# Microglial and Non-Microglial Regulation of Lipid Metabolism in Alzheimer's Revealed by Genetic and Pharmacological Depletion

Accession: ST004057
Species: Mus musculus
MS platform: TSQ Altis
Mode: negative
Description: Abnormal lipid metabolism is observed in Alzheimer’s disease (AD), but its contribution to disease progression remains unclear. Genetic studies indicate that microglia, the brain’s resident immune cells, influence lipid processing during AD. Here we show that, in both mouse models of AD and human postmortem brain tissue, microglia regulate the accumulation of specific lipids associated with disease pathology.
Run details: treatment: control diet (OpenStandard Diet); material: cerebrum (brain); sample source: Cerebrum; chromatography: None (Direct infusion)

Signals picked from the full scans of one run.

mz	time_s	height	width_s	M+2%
894.8	13	5.3e4	11	-
892.8	13	4.7e4	9	-
979.9	13	2.2e4	3	-
726.4	14	1.6e5	6	-
772.5	14	1.1e5	26	-
738.6	14	1.0e5	15	-
617.0	14	7.8e4	16	-
820.7	14	7.5e4	11	-
627.0	14	7.4e4	24	-
753.2	14	7.3e4	9	-
628.0	14	6.6e4	26	-
756.8	14	6.2e4	14	-
718.4	14	5.8e4	15	-
780.4	14	5.6e4	4	-
800.4	14	5.4e4	9	-
732.0	14	5.4e4	17	-
907.6	14	5.4e4	4	-
823.3	14	5.2e4	15	-
906.7	14	5.1e4	6	-
826.1	14	5.1e4	5	-
759.4	14	5.1e4	9	-
921.3	14	5.0e4	11	-
847.1	14	4.9e4	6	-
887.5	14	4.9e4	22	-
904.2	14	4.6e4	18	-
989.9	14	3.9e4	25	-
935.8	14	3.7e4	17	-
833.5	14	1.3e5	19	-
764.5	14	1.2e5	26	-
700.5	14	8.9e4	12	-
629.3	14	7.9e4	7	-
666.9	14	6.5e4	15	-
714.3	14	6.0e4	6	-
821.0	14	6.0e4	8	-
610.2	14	5.6e4	6	-
828.0	14	4.4e4	10	-
973.2	14	3.7e4	12	-
888.3	15	9.9e4	7	-
684.0	15	8.8e4	20	-
735.9	15	6.9e4	15	-
819.9	15	6.6e4	6	-
875.0	15	5.8e4	11	-
650.1	15	5.6e4	7	-
908.8	15	5.4e4	8	-
706.3	15	5.2e4	6	-
940.5	15	4.5e4	14	-
928.0	15	4.5e4	10	-
859.0	15	4.4e4	3	-
924.0	15	4.3e4	14	-
914.2	15	3.7e4	10	-
999.5	15	3.1e4	5	-
765.6	16	1.1e5	5	-
885.3	16	1.0e5	6	-
600.4	16	9.1e4	19	-
678.0	16	8.4e4	7	-
786.4	16	7.8e4	9	-
658.1	16	7.6e4	9	-
755.6	16	6.8e4	14	-
848.2	16	6.6e4	22	-
615.2	16	6.5e4	18	-
793.5	16	6.5e4	28	-
844.3	16	6.5e4	10	-
626.4	16	6.4e4	14	-
644.2	16	6.2e4	10	-
694.0	16	6.2e4	5	-
883.3	16	5.9e4	10	-
760.3	16	5.7e4	24	-
837.8	16	5.6e4	4	-
731.5	16	5.2e4	14	-
718.9	16	5.1e4	17	-
908.4	16	4.7e4	7	-
939.8	16	4.3e4	7	-
803.7	16	4.3e4	10	-
853.6	16	4.0e4	8	-
981.1	16	3.9e4	5	-
967.3	16	3.7e4	10	-
869.0	16	3.3e4	6	-
997.3	16	2.3e4	5	-
747.5	17	1.2e5	26	-
641.2	17	9.4e4	14	-
722.4	17	8.7e4	18	-
744.9	17	7.7e4	14	-
675.3	17	6.5e4	14	-
773.8	17	6.3e4	5	-
624.4	17	6.0e4	17	-
906.2	17	5.6e4	18	-
780.7	17	5.4e4	5	-
876.7	17	5.3e4	14	-
855.0	17	5.0e4	26	-
911.4	17	4.7e4	10	-
690.2	17	4.2e4	12	-
870.4	17	4.2e4	26	-
686.5	18	5.0e5	26	-
832.6	18	7.3e4	22	-
757.3	18	7.1e4	9	-
857.4	18	6.2e4	20	-
977.4	18	6.1e4	4	-
824.3	18	5.7e4	15	-
843.3	18	5.7e4	5	-
982.1	18	4.5e4	6	-
948.7	18	3.9e4	11	-
990.4	18	3.1e4	14	-
767.5	18	1.7e5	22	-
754.5	18	1.0e5	20	-
806.2	18	7.3e4	6	-
699.2	18	6.3e4	18	-
706.7	18	5.6e4	4	-
656.3	18	5.6e4	5	-
903.4	18	4.4e4	6	-
682.0	18	4.1e4	13	-
927.0	18	4.0e4	8	-
922.2	18	3.5e4	21	-
845.6	19	9.0e4	18	-
739.9	19	7.6e4	7	-
729.2	19	7.4e4	7	-
777.5	19	7.3e4	16	-
812.1	19	7.1e4	11	-
730.1	19	6.9e4	11	-
698.3	19	6.4e4	7	-
825.6	19	5.1e4	22	-
925.0	19	5.0e4	10	-
828.9	19	4.9e4	24	-
710.9	19	4.7e4	16	-
831.9	19	4.7e4	14	-
801.4	19	4.4e4	14	-
991.2	19	3.7e4	11	-
901.1	19	2.5e4	6	-
999.0	19	2.1e4	18	-
762.5	20	1.4e5	26	-
780.5	20	7.8e4	16	-
723.5	20	7.2e4	10	-
717.1	20	7.0e4	8	-
673.2	20	6.3e4	7	-
680.5	20	6.2e4	15	-
980.3	20	5.3e4	6	-
653.8	20	4.7e4	7	-
864.0	20	4.3e4	7	-
897.9	20	3.9e4	4	-
994.7	20	3.4e4	10	-
929.4	20	3.3e4	18	-
612.2	20	3.0e4	11	-
774.5	21	2.9e5	22	-
766.5	21	2.9e5	24	-
748.5	21	1.4e5	22	-
744.4	21	1.2e5	11	-
752.5	21	9.2e4	10	-
841.5	21	8.5e4	33	-
685.3	21	7.9e4	14	-
660.5	21	7.5e4	6	-
770.2	21	7.2e4	22	-
634.6	21	6.9e4	5	-
608.2	21	6.5e4	6	-
858.3	21	6.4e4	14	-
892.8	21	5.9e4	10	-
620.0	21	5.9e4	8	-
808.2	21	5.9e4	8	-
669.2	21	5.9e4	23	-
941.2	21	5.9e4	14	-
614.2	21	5.8e4	9	-
741.9	21	5.6e4	13	-
706.0	21	5.4e4	17	-
861.0	21	5.2e4	6	-
671.1	21	5.0e4	4	-
924.4	21	4.9e4	3	-
946.2	21	4.3e4	11	-
697.3	21	4.2e4	7	-
856.0	21	4.1e4	11	-
971.3	21	3.8e4	9	-
790.5	22	5.0e5	21	-
746.5	22	1.8e5	25	-
772.9	22	1.2e5	8	-
761.2	22	8.6e4	9	-
701.0	22	8.1e4	7	-
701.9	22	6.9e4	29	-
731.0	22	6.6e4	8	-
807.4	22	5.8e4	26	-
626.0	22	5.6e4	16	-
690.7	22	5.1e4	6	-
721.0	22	4.3e4	7	-
781.9	22	4.3e4	6	-
977.8	22	4.1e4	10	-
969.2	22	3.7e4	6	-
932.4	22	3.6e4	10	-
869.9	22	3.4e4	10	-
944.4	22	3.3e4	10	-
820.3	22	7.6e4	10	-
720.4	22	7.0e4	9	-
724.9	22	6.8e4	14	-
719.3	22	6.7e4	14	-
816.5	22	6.7e4	18	-
624.1	22	6.5e4	17	-
616.2	22	6.1e4	22	-
703.5	22	5.8e4	27	-
642.2	22	5.1e4	14	-
881.0	22	5.0e4	15	-
733.3	22	4.8e4	17	-
919.5	22	4.1e4	10	-
612.5	22	4.1e4	15	-
974.1	22	4.0e4	3	-
656.7	22	3.6e4	10	-
601.3	23	9.1e4	9	-
769.3	23	7.6e4	22	-
911.0	23	7.2e4	5	-
784.9	23	7.0e4	18	-
772.1	23	6.8e4	7	-
659.2	23	6.6e4	14	-
646.2	23	6.2e4	18	-
644.0	23	6.0e4	14	-
715.3	23	5.8e4	11	-
905.6	23	5.6e4	13	-
673.9	23	5.0e4	10	-
695.1	23	4.9e4	10	-
914.5	23	4.7e4	10	-
873.0	23	4.4e4	11	-
843.4	23	4.0e4	3	-
734.3	23	3.9e4	16	-
980.9	23	3.8e4	8	-
951.3	23	3.7e4	14	-
962.1	23	3.7e4	19	-
936.3	23	3.4e4	13	-
876.1	23	2.6e4	5	-
738.1	24	7.5e4	25	-
878.7	24	5.8e4	11	-
623.4	24	5.8e4	10	-
697.9	24	5.4e4	10	-
636.4	24	5.1e4	9	-
912.7	24	5.0e4	14	-
999.5	24	4.3e4	3	-
972.8	24	3.9e4	9	-
874.5	24	3.7e4	19	-
935.4	24	3.6e4	6	-
976.7	24	3.5e4	6	-
996.0	24	3.4e4	5	-
689.8	25	7.3e4	6	-
799.7	25	6.8e4	9	-
714.5	25	6.0e4	7	-
701.3	25	6.0e4	14	-
986.1	25	5.2e4	9	-
852.0	25	5.0e4	10	-
883.7	25	4.9e4	20	-
680.8	25	4.8e4	14	-
981.8	25	4.5e4	4	-
702.8	25	4.3e4	12	-
705.4	25	3.9e4	22	-
805.6	25	3.8e4	13	-
968.0	25	3.5e4	15	-
885.0	26	8.4e4	4	-
806.6	26	7.8e4	8	-
629.0	26	7.0e4	13	-
602.4	26	6.6e4	10	-
927.4	26	5.4e4	12	-
943.1	26	5.4e4	10	-
757.6	26	5.1e4	9	-
805.3	26	5.0e4	10	-
694.0	26	4.8e4	6	-
647.5	26	4.8e4	7	-
895.7	26	4.6e4	9	-
902.0	26	4.4e4	6	-
923.8	26	4.2e4	8	-
934.0	26	3.9e4	11	-
917.4	26	3.7e4	7	-
828.5	26	3.6e4	15	-
846.6	26	7.8e4	10	-
655.9	26	6.6e4	2	-
736.3	26	6.4e4	17	-
779.9	26	6.1e4	5	-
877.0	26	5.9e4	5	-
814.0	26	5.5e4	8	-
822.7	26	5.4e4	8	-
771.1	26	5.3e4	4	-
739.7	26	5.1e4	15	-
702.2	26	4.9e4	14	-
821.9	26	4.8e4	8	-
675.1	26	4.7e4	14	-
901.0	26	4.6e4	9	-
839.5	26	4.5e4	11	-
858.6	26	4.2e4	11	-
859.5	26	3.9e4	10	-
975.0	26	3.8e4	15	-
991.7	26	3.7e4	9	-
954.0	26	3.0e4	4	-
978.5	26	2.9e4	16	-
953.3	26	2.6e4	4	-
840.5	27	1.5e5	29	-
763.5	27	1.1e5	7	-
700.2	27	9.4e4	12	-
754.2	27	8.0e4	14	-
758.6	27	7.0e4	6	-
849.9	27	6.7e4	6	-
817.7	27	6.6e4	14	-
736.6	27	5.6e4	13	-
917.0	27	5.1e4	7	-
829.5	27	5.0e4	23	-
970.5	27	4.9e4	10	-
624.8	27	4.9e4	6	-
813.0	27	4.5e4	10	-
906.7	27	4.4e4	10	-
723.8	27	4.1e4	10	-
712.1	27	3.9e4	3	-
889.1	27	3.1e4	6	-
977.3	27	2.8e4	10	-
949.7	27	2.6e4	9	-
750.5	28	1.6e5	26	-
726.4	28	1.2e5	16	-
677.9	28	6.5e4	10	-
604.1	28	5.8e4	18	-
660.5	28	4.7e4	10	-
994.5	28	4.6e4	8	-
957.9	28	4.2e4	22	-
690.1	28	4.2e4	10	-
903.9	28	4.0e4	6	-
715.6	28	3.7e4	11	-
843.7	28	3.5e4	10	-
929.7	28	3.5e4	5	-
928.3	28	2.3e4	8	-
742.4	29	9.5e4	7	-
716.6	29	7.6e4	7	-
833.8	29	7.4e4	4	-
789.6	29	6.8e4	10	-
732.2	29	6.2e4	14	-
720.6	29	6.1e4	6	-
609.2	29	6.1e4	18	-
673.1	29	6.0e4	19	-
899.6	29	5.4e4	18	-
740.5	29	5.2e4	16	-
603.3	29	5.2e4	15	-
610.2	29	4.9e4	9	-
802.4	29	4.5e4	15	-
691.8	29	4.2e4	7	-
856.4	29	3.8e4	5	-
638.6	29	3.4e4	6	-
872.0	29	3.3e4	14	-
902.5	29	3.2e4	5	-
945.8	29	3.1e4	12	-
778.5	30	1.3e5	28	-
797.5	30	7.7e4	16	-
849.0	30	5.7e4	23	-
819.7	30	5.5e4	8	-
685.7	30	5.4e4	3	-
807.1	30	4.9e4	11	-
724.5	30	4.9e4	7	-
607.5	30	4.7e4	10	-
804.6	30	4.5e4	7	-
637.5	30	4.5e4	10	-
736.0	30	4.2e4	10	-
625.5	30	4.1e4	10	-
954.4	30	3.8e4	8	-
984.2	30	3.7e4	14	-
967.0	30	3.6e4	14	-
914.1	30	3.6e4	6	-
909.3	30	3.6e4	11	-
908.3	30	3.5e4	20	-
854.0	30	3.5e4	17	-
956.1	30	2.7e4	6	-
615.0	30	6.1e4	8	-
642.7	30	5.6e4	6	-
799.0	30	5.4e4	10	-
670.8	30	4.8e4	10	-
806.3	30	4.5e4	11	-
982.6	30	4.5e4	10	-
828.0	30	4.4e4	8	-
730.3	30	4.2e4	7	-
923.4	30	3.7e4	6	-
970.9	30	3.0e4	9	-
988.7	30	3.0e4	9	-
947.4	30	2.6e4	3	-
978.2	30	2.6e4	11	-
985.8	30	2.2e4	5	-
788.9	31	8.8e4	7	-
822.5	31	7.0e4	9	-
892.6	31	5.0e4	6	-
864.9	31	5.0e4	9	-
894.3	31	4.9e4	6	-
715.0	31	4.8e4	10	-
698.3	31	4.5e4	10	-
603.7	31	4.3e4	9	-
995.5	31	4.3e4	6	-
670.3	31	4.0e4	12	-
875.1	31	3.9e4	10	-
666.6	31	3.9e4	6	-
873.4	31	3.7e4	5	-
712.5	31	3.5e4	8	-
933.5	31	3.5e4	9	-
769.7	31	3.3e4	5	-
959.8	31	3.2e4	11	-
897.9	31	2.5e4	6	-
886.1	32	5.3e4	10	-
720.3	32	5.2e4	5	-
713.4	32	5.0e4	8	-
831.5	32	4.7e4	6	-
671.2	32	4.7e4	9	-
924.4	32	3.8e4	6	-
884.0	32	3.7e4	6	-
952.5	32	3.3e4	10	-
960.6	32	3.2e4	8	-
684.4	33	1.3e5	19	-
728.8	33	6.3e4	3	-
658.0	33	6.2e4	5	-
756.4	33	5.3e4	20	-
907.1	33	4.9e4	6	-
